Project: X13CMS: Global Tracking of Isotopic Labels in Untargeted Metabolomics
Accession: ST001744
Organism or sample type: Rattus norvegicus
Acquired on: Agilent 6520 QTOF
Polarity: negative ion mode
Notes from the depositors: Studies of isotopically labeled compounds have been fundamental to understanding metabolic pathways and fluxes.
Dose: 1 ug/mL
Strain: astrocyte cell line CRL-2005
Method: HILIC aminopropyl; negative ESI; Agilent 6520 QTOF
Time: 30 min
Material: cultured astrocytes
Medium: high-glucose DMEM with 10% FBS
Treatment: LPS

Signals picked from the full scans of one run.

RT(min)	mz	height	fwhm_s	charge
39.96	112.040	5.9e3	41	-
39.96	307.098	2.4e3	17	-
39.98	190.017	7.4e3	13	-
39.98	149.009	2.9e3	12	-
39.98	691.121	2.3e3	18	-
39.99	266.937	5.0e3	14	-
39.99	191.018	2.5e3	15	-
39.99	136.988	2.4e3	185	-
39.99	192.067	2.3e3	47	-
40.01	282.943	6.5e3	8	-
40.01	71.014	5.2e3	49	-
40.01	222.977	4.3e3	9	-
40.01	286.960	2.4e3	5	-
40.02	210.910	8.2e3	8	-
40.02	342.908	4.4e3	7	-
40.02	264.039	2.7e3	27	-
40.04	305.041	3.9e3	22	-
40.06	288.886	5.3e3	9	-
40.07	208.952	4.0e3	12	-
40.09	261.008	4.3e3	15	-
40.09	535.031	2.5e3	29	-
40.09	384.990	2.4e3	23	-
40.10	593.044	6.3e3	36	-
40.12	285.028	6.7e3	28	-
40.12	576.078	3.4e3	29	-
40.12	573.066	3.4e3	27	-
40.12	268.921	2.5e3	10	-
40.13	545.025	3.6e3	24	-
40.13	230.932	2.9e3	18	-
40.15	587.024	3.5e3	32	-
40.18	363.007	8.5e3	21	-
40.18	572.067	8.2e3	27	-
40.18	568.051	3.4e3	27	1
40.18	282.018	3.2e3	29	-
40.20	570.059	4.2e3	27	-
40.23	691.011	2.7e3	22	-
40.24	669.029	3.4e3	17	-
40.24	238.891	2.8e3	22	-
40.26	232.886	4.8e3	7	-
40.27	314.876	4.8e3	16	-
